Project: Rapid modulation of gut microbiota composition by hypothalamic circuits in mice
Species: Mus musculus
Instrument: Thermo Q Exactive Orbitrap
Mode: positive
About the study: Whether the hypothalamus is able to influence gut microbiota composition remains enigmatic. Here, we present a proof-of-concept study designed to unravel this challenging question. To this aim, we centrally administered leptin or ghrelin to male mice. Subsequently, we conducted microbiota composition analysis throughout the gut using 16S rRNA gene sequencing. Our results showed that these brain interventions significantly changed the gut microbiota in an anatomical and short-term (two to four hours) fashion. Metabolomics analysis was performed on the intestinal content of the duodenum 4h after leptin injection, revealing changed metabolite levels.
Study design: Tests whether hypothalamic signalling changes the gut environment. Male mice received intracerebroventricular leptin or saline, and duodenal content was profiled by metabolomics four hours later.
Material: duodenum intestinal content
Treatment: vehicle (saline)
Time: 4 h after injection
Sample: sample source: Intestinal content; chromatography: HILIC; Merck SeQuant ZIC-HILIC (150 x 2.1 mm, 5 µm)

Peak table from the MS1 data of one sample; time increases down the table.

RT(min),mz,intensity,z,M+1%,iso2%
2.91,327.1003,2.3e5,-,-,-
2.91,203.1025,2.3e5,-,-,-
2.91,165.0620,2.0e5,-,-,-
2.91,87.0634,1.6e5,-,-,-
2.91,116.0527,1.6e5,-,-,-
2.91,212.0915,1.4e5,-,-,-
2.91,347.1377,1.4e5,-,-,-
2.91,163.0558,1.4e5,-,-,-
2.91,114.0371,1.3e5,-,-,-
2.91,83.0550,1.1e5,-,-,-
2.91,403.1997,1.1e5,-,-,-
2.91,151.0753,1.0e5,-,-,-
2.91,228.1227,9.7e4,-,-,-
2.91,122.0269,9.4e4,-,-,-
2.91,560.3074,8.8e4,-,-,-
2.91,457.2648,8.0e4,-,-,-
2.91,520.3300,7.2e4,-,-,-
2.91,136.0427,6.2e4,-,-,-
2.91,109.0716,5.8e4,-,-,-
2.91,148.0418,5.3e4,-,-,-
2.91,81.0486,5.0e4,-,-,-
2.91,307.1900,5.0e4,-,-,-
2.91,373.2074,4.3e4,-,-,-
2.91,542.2592,3.9e4,-,-,-
2.97,130.1589,1.3e6,-,-,-
2.97,74.0964,9.1e5,-,-,-
2.97,210.1486,3.6e5,-,-,-
2.97,371.1917,1.5e5,-,-,-
2.97,774.5631,8.8e4,-,-,-
2.97,152.0648,4.6e4,-,-,-
3.02,208.0601,1.4e6,-,-,-
3.02,215.1024,5.2e5,-,-,-
3.02,343.1969,2.6e5,-,-,-
3.02,272.1601,2.2e5,-,-,-
3.02,120.0654,2.1e5,-,-,-
3.02,312.3621,1.8e5,-,-,-
3.02,198.0759,1.7e5,-,-,-
3.02,575.3351,7.1e4,-,-,-
3.02,83.0687,4.5e4,-,-,-
3.08,84.0573,7.1e5,-,-,-
3.08,102.0913,6.0e5,-,-,-
3.08,67.0417,3.7e5,-,-,-
3.08,162.1274,1.9e5,-,-,-
3.08,83.0798,1.4e5,-,-,-
3.13,134.0953,1.6e6,-,-,-
3.13,318.3151,1.5e6,-,-,-
3.13,76.3243,5.8e5,-,-,-
3.13,212.2370,5.0e5,-,-,-
3.13,135.1028,5.0e5,-,-,-
3.18,290.2842,8.9e5,-,-,-
3.18,110.0199,2.4e5,-,-,-
3.18,93.0447,6.7e4,-,-,-
3.18,176.1133,6.4e4,-,-,-
3.18,83.0721,6.2e4,-,-,-
3.23,496.3082,6.4e5,1,30,-
3.23,304.1503,2.7e5,-,-,-
3.23,157.0969,1.4e5,-,-,-
3.29,514.2826,1.4e6,1,35,-
3.29,61.0422,1.1e6,-,-,-
3.29,496.2717,1.1e6,1,35,-
3.29,298.3462,4.9e5,-,-,-
3.29,574.3152,3.8e5,-,-,-
3.29,286.1756,2.7e5,-,-,-
3.29,348.3255,2.7e5,-,-,-
3.29,152.0705,1.3e5,-,-,-
3.29,259.1650,3.6e4,-,-,-
3.29,167.0894,3.5e4,-,-,-
3.34,100.0756,1.4e6,-,-,-
3.34,103.0694,1.4e6,-,-,-
3.34,122.0689,7.0e5,-,-,-
3.34,560.3357,5.1e5,1,34,-
3.34,103.0631,4.5e5,-,-,-
3.34,102.0697,2.6e5,-,-,-
3.34,92.0022,1.5e5,-,-,-
3.34,256.1691,1.3e5,-,-,-
3.34,226.1588,1.1e5,-,-,-
3.34,78.0661,9.1e4,-,-,-
3.34,242.1384,4.2e4,-,-,-
3.34,125.0709,3.4e4,-,-,-
3.40,130.1589,1.7e6,-,-,-
3.40,529.2937,4.5e5,1,19,-
3.40,480.2774,3.3e5,-,-,-
3.40,435.1899,1.9e5,-,-,-
3.40,463.2214,1.8e5,-,-,-
3.40,207.0570,1.0e5,-,-,-
3.40,462.2669,9.9e4,-,-,-
3.40,698.3536,9.8e4,-,-,-
3.40,83.0547,6.9e4,-,-,-
3.40,513.2997,6.8e4,-,-,-
3.40,303.1719,5.6e4,-,-,-
3.40,146.0269,4.5e4,-,-,-
3.45,132.1018,1.2e6,-,-,-
3.45,224.0833,7.6e5,-,-,-
3.45,118.0861,5.8e5,-,-,-
3.45,320.1269,4.9e5,-,-,-
3.45,270.3150,4.4e5,-,-,-
3.45,498.2893,4.1e5,1,26,-
3.45,357.2126,3.2e5,-,-,-
3.45,370.3675,2.9e5,-,-,-
3.45,240.0355,2.2e5,-,-,-
3.45,283.1032,2.1e5,-,-,-
3.45,118.0684,1.8e5,-,-,-
3.45,238.1587,1.3e5,-,-,-
3.45,553.3340,1.3e5,-,-,-
3.45,136.1120,1.1e5,-,-,-
3.45,168.0654,1.0e5,-,-,-
3.45,428.3515,9.9e4,-,-,-
3.45,113.0708,7.9e4,-,-,-
3.45,176.0375,7.5e4,-,-,-
3.45,403.2181,7.1e4,-,-,-
3.45,152.0647,5.2e4,-,-,-
3.45,81.0642,4.9e4,-,-,-
3.45,742.5361,4.7e4,-,-,-
3.45,190.0497,4.6e4,-,-,-
3.45,227.1022,4.4e4,-,-,-
3.45,397.2437,4.2e4,-,-,-
3.50,423.1975,8.7e5,1,18,-
3.50,486.2330,8.0e5,1,29,5
3.50,366.3361,7.0e5,-,-,-
3.50,82.0482,6.2e5,-,-,-
3.50,190.0708,5.2e5,-,-,-
3.50,368.3519,5.0e5,1,32,-
3.50,104.0528,2.4e5,-,-,-
3.50,364.1860,1.6e5,-,-,-
3.50,207.1855,1.2e5,-,-,-
3.50,714.5063,9.9e4,1,48,-
3.50,233.1646,9.1e4,-,-,-
3.50,382.3311,8.7e4,-,-,-
3.50,141.1134,6.7e4,-,-,-
3.50,349.3288,4.5e4,-,-,-
3.50,240.1590,4.3e4,-,-,-
3.56,342.3361,1.6e6,1,19,-
3.56,130.0862,1.4e6,-,-,-
3.56,146.9802,1.0e6,-,-,-
3.56,180.1381,6.2e5,1,12,-
3.56,272.1236,4.1e5,-,-,-
3.56,276.2448,3.1e5,-,-,-
3.56,126.0661,2.3e5,-,-,-
3.56,290.2238,1.9e5,-,-,-
3.56,367.2376,1.5e5,-,-,-
3.56,148.0603,1.3e5,-,-,-
3.56,340.3206,1.0e5,-,-,-
3.56,244.1288,1.0e5,-,-,-
3.56,575.2847,8.2e4,-,-,-
3.56,643.3650,7.9e4,-,-,-
3.56,395.1663,7.9e4,-,-,-
3.56,373.2077,5.7e4,-,-,-
3.56,204.1746,5.2e4,-,-,-
3.56,417.2336,4.6e4,-,-,-
3.56,212.1436,3.8e4,-,-,-
3.56,86.0709,3.4e4,-,-,-
3.61,100.0756,1.0e6,-,-,-
3.61,320.2942,6.0e5,1,20,-
3.61,256.2994,4.7e5,1,17,-
3.61,79.0291,4.5e5,-,-,-
3.61,454.2654,2.9e5,1,24,-
3.61,413.2389,1.2e5,-,-,-
3.61,486.2916,1.1e5,-,-,-
3.61,240.1227,9.4e4,-,-,-
3.61,276.1008,9.3e4,-,-,-
3.61,331.1606,5.7e4,-,-,-
3.61,387.2232,5.6e4,-,-,-
3.61,514.3017,5.2e4,-,-,-
3.61,759.4326,5.1e4,-,-,-
3.61,97.0759,4.5e4,-,-,-
3.61,263.0692,4.5e4,-,-,-
3.61,399.2231,3.8e4,-,-,-
3.61,184.9856,3.2e4,-,-,-
3.67,482.2929,9.1e5,1,28,-
3.67,262.1928,4.1e5,-,-,-
3.67,60.0446,3.9e5,-,-,-
3.67,140.0705,1.7e5,-,-,-
3.67,353.0829,1.6e5,-,-,-
3.67,264.1896,1.3e5,-,-,-
3.67,240.1956,1.1e5,-,-,-
3.67,193.1698,1.1e5,-,-,-
3.67,108.0807,5.8e4,-,-,-
3.67,401.2387,4.0e4,-,-,-
3.67,114.0620,3.4e4,-,-,-
3.72,428.3882,1.2e6,1,33,-
3.72,464.2820,1.1e6,-,-,-
3.72,152.0497,9.8e5,-,-,-
3.72,133.0607,9.5e5,-,-,-
3.72,234.0791,8.8e5,-,-,-
3.72,154.1225,4.2e5,1,7,-
3.72,426.3724,3.9e5,1,30,-
3.72,262.2291,3.5e5,-,-,-
3.72,257.1127,3.5e5,-,-,-
3.72,67.0418,3.2e5,-,-,-
3.72,442.3671,2.1e5,1,34,-
3.72,251.1057,2.0e5,-,-,-
3.72,647.3387,1.8e5,1,42,-
3.72,476.2172,1.6e5,-,-,-
3.72,115.0501,1.6e5,-,-,-
3.72,178.1589,1.3e5,-,-,-
3.72,144.1746,1.3e5,-,-,-
3.72,131.0161,9.5e4,-,-,-
3.72,103.9551,9.4e4,-,-,-
3.72,229.2660,7.2e4,-,-,-
3.72,369.2163,5.5e4,-,-,-
3.72,718.5363,5.2e4,1,58,-
3.72,112.0505,4.7e4,-,-,-
3.72,219.1855,4.3e4,-,-,-
3.72,534.3274,3.4e4,-,-,-
3.78,194.1175,2.2e5,-,-,-
3.78,152.1069,2.1e5,-,-,-
3.78,125.0960,1.6e5,-,-,-
3.78,424.3566,1.1e5,-,-,-
3.78,412.3569,1.1e5,1,32,-
3.78,690.5054,9.5e4,1,45,-
3.78,227.1539,6.1e4,-,-,-
3.78,105.9534,4.9e4,-,-,-
3.83,430.4038,1.7e6,1,32,-
3.83,234.1979,4.9e5,-,-,-
3.83,498.3244,1.7e5,1,32,-
3.83,446.2240,1.5e5,1,41,-
3.83,682.4119,4.3e4,-,-,-
3.89,416.3881,5.7e5,-,-,-
3.89,306.1113,5.7e5,1,12,-
3.89,172.2058,3.4e5,-,-,-
3.89,465.2853,3.3e5,1,12,-
3.89,232.1804,2.4e5,-,-,-
3.89,210.1275,2.3e5,-,-,-
3.89,179.1541,1.3e5,-,-,-
3.89,402.1979,9.8e4,1,20,-
3.89,183.0763,9.4e4,-,-,-
3.89,196.1331,7.8e4,-,-,-
3.89,407.1918,7.0e4,-,-,-
3.89,220.1694,6.0e4,-,-,-
3.89,258.2060,5.8e4,-,-,-
3.89,415.2183,5.6e4,-,-,-
3.89,201.1384,3.5e4,-,-,-
3.89,212.1279,3.3e4,-,-,-
3.89,517.2652,3.2e4,-,-,-
3.94,182.1538,1.8e5,-,-,-
3.94,257.1644,1.5e5,-,-,-
3.94,392.1731,1.1e5,-,-,-
3.94,326.2070,1.1e5,-,-,-
3.94,186.1851,1.0e5,-,-,-
3.94,350.1375,9.9e4,-,-,-
3.94,205.1698,9.4e4,-,-,-
3.94,164.1433,7.5e4,-,-,-
3.94,440.2495,5.8e4,-,-,-
3.94,326.1703,5.6e4,-,-,-
3.94,213.1385,5.2e4,-,-,-
3.94,237.1960,4.9e4,-,-,-
3.94,497.3037,4.9e4,-,-,-
3.94,192.1381,4.3e4,-,-,-
3.94,414.2338,3.9e4,-,-,-
3.94,442.2654,3.3e4,-,-,-
3.99,226.1224,8.1e5,-,-,-
3.99,108.0681,5.4e5,-,-,-
3.99,580.2427,2.5e5,1,38,-
3.99,216.0840,1.6e5,-,-,-
3.99,144.1382,1.4e5,-,-,-
3.99,269.1643,1.3e5,-,-,-
3.99,83.0799,1.3e5,-,-,-
3.99,258.2788,1.2e5,-,-,-
3.99,403.1644,9.3e4,-,-,-
3.99,352.2478,8.0e4,-,-,-
3.99,500.3186,7.4e4,-,-,-
3.99,220.1000,7.3e4,-,-,-
3.99,176.1432,7.3e4,-,-,-
3.99,211.1076,5.9e4,-,-,-
3.99,218.1650,5.5e4,-,-,-
3.99,334.2370,5.3e4,-,-,-
3.99,95.0631,4.8e4,-,-,-
4.05,212.1180,1.1e6,-,-,-
4.05,196.1120,5.1e5,-,-,-
4.05,545.2927,8.9e4,-,-,-
4.05,279.2062,3.5e4,-,-,-
4.10,173.1324,6.6e5,-,-,-
4.10,180.1381,3.8e5,1,14,-
4.10,222.1850,2.6e5,1,13,-
4.10,526.2641,1.7e5,1,35,-
4.10,186.2215,1.5e5,-,-,-
4.10,142.1589,1.4e5,-,-,-
4.10,184.1119,1.1e5,-,-,-
4.10,227.1387,8.5e4,-,-,-
4.10,517.2892,8.3e4,-,-,-
4.15,102.0661,6.0e5,-,-,-
4.15,162.1276,3.0e5,-,-,-
4.15,191.1541,2.7e5,-,-,-
4.15,194.1538,2.1e5,-,-,-
4.15,243.1488,1.3e5,-,-,-
4.15,165.1385,9.4e4,-,-,-
4.15,178.1226,7.1e4,-,-,-
4.15,129.3309,6.3e4,-,-,-
4.15,534.3566,5.8e4,-,-,-
4.15,187.1227,5.6e4,-,-,-
4.15,214.2162,4.1e4,-,-,-
4.15,484.2879,3.8e4,-,-,-
4.21,444.3831,7.3e5,1,31,-
4.21,312.1912,4.7e5,1,15,-
4.21,240.1954,2.7e5,-,-,-
4.21,414.3358,2.6e5,-,-,-
4.21,208.1694,1.2e5,-,-,-
4.21,104.0528,1.1e5,-,-,-
4.21,359.1916,8.2e4,-,-,-
4.21,272.2580,6.5e4,-,-,-
4.21,204.1493,6.2e4,-,-,-
4.21,215.1387,5.2e4,-,-,-
4.21,86.0235,4.3e4,-,-,-
4.26,442.3673,2.3e5,1,35,-
4.26,496.3262,9.5e4,-,-,-
4.26,412.3052,9.2e4,-,-,-
4.26,244.2632,9.0e4,-,-,-
4.26,230.2475,8.2e4,-,-,-
4.26,375.1867,6.9e4,-,-,-
4.26,513.3534,4.7e4,-,-,-
4.32,158.0997,3.1e5,-,-,-
4.32,196.1695,2.9e5,-,-,-
4.32,284.2942,2.7e5,-,-,-
4.32,239.1387,7.5e4,-,-,-
4.32,219.0973,7.3e4,-,-,-
4.32,244.1288,7.1e4,-,-,-
4.32,261.1077,6.8e4,-,-,-
4.32,440.3514,5.2e4,-,-,-
4.32,92.0017,4.7e4,-,-,-
4.32,214.1226,4.0e4,-,-,-
4.32,184.1331,3.3e4,-,-,-
4.37,138.1276,1.1e6,-,-,-
4.37,150.1276,4.7e5,-,-,-
4.37,767.3996,4.0e5,1,37,16
4.37,781.3788,3.7e5,1,49,-
4.37,514.2832,3.5e5,1,21,-
4.37,173.1072,3.5e5,-,-,-
4.37,269.1006,3.4e5,-,-,-
4.37,160.1695,2.8e5,-,-,-
4.37,430.3675,2.5e5,1,37,-
4.37,177.1385,9.3e4,-,-,-
4.37,67.0248,6.9e4,-,-,-
4.37,503.3147,6.8e4,-,-,-
4.37,236.2005,6.1e4,-,-,-
4.37,255.1488,5.1e4,-,-,-
4.37,163.1227,4.6e4,-,-,-
4.37,195.1491,4.6e4,-,-,-
4.37,132.8256,4.0e4,-,-,-
4.37,320.1613,4.0e4,-,-,-
4.43,446.3987,6.0e5,1,28,-
4.43,102.0913,5.1e5,-,-,-
4.43,496.2719,4.4e5,1,37,-
4.43,138.0423,2.3e5,-,-,-
4.43,166.0722,2.2e5,-,-,-
4.43,151.1229,1.4e5,-,-,-
4.43,190.1336,1.1e5,-,-,-
4.43,312.1298,7.2e4,-,-,-
4.43,230.2113,6.1e4,-,-,-
4.43,214.1801,5.3e4,-,-,-
4.43,95.0633,5.1e4,-,-,-
4.43,300.2892,4.5e4,-,-,-
4.48,534.3084,8.3e5,1,29,-
4.48,160.1331,4.1e5,-,-,-
4.48,155.1065,4.0e5,-,-,-
4.48,182.1538,3.8e5,1,10,-
4.48,513.2992,2.8e5,-,-,-
4.48,373.2075,9.1e4,-,-,-
4.48,293.1855,9.1e4,-,-,-
4.48,119.0338,8.4e4,-,-,-
4.48,478.2617,8.3e4,-,-,-
4.48,81.0416,7.8e4,-,-,-
4.48,258.2060,6.2e4,-,-,-
4.48,121.0396,5.9e4,-,-,-
4.48,788.5420,3.8e4,-,-,-
4.54,636.3420,1.6e6,1,37,9
4.54,650.3214,7.3e5,1,39,-
4.54,344.3153,6.7e5,1,19,-
4.54,60.0446,3.8e5,-,-,-
4.54,634.3268,3.6e5,1,28,-
4.54,183.0915,1.9e5,-,-,-
4.54,272.1964,1.4e5,-,-,-
4.54,573.3565,1.3e5,1,49,-
4.54,632.3111,1.2e5,-,-,-
4.54,556.3303,8.6e4,-,-,-
4.54,160.0617,7.3e4,-,-,-
4.54,218.2114,5.6e4,-,-,-
4.54,216.2319,4.2e4,-,-,-
4.54,251.1849,4.2e4,-,-,-
4.54,139.0865,3.6e4,-,-,-
4.59,137.0502,1.4e6,-,-,-
4.59,178.0722,7.7e5,-,-,-
4.59,137.0544,4.6e5,-,-,-
4.59,137.0898,4.1e5,-,-,-
4.59,154.0721,4.1e5,-,-,-
4.59,67.0418,3.7e5,-,-,-
4.59,137.0361,2.8e5,-,-,-
4.59,159.0277,2.8e5,-,-,-
4.59,137.0378,2.7e5,-,-,-
4.59,274.0807,2.7e5,-,-,-
4.59,119.0351,1.9e5,-,-,-
4.59,868.4592,1.8e5,1,43,-
4.59,404.1418,1.7e5,-,-,-
4.59,250.1042,1.2e5,-,-,-
4.59,883.5549,1.2e5,-,-,-
4.59,290.1342,1.0e5,-,-,-
4.59,361.1710,9.0e4,-,-,-
4.59,272.1601,8.6e4,-,-,-
4.59,136.0377,8.1e4,-,-,-
4.59,135.0663,4.7e4,-,-,-
4.59,97.0396,3.7e4,-,-,-
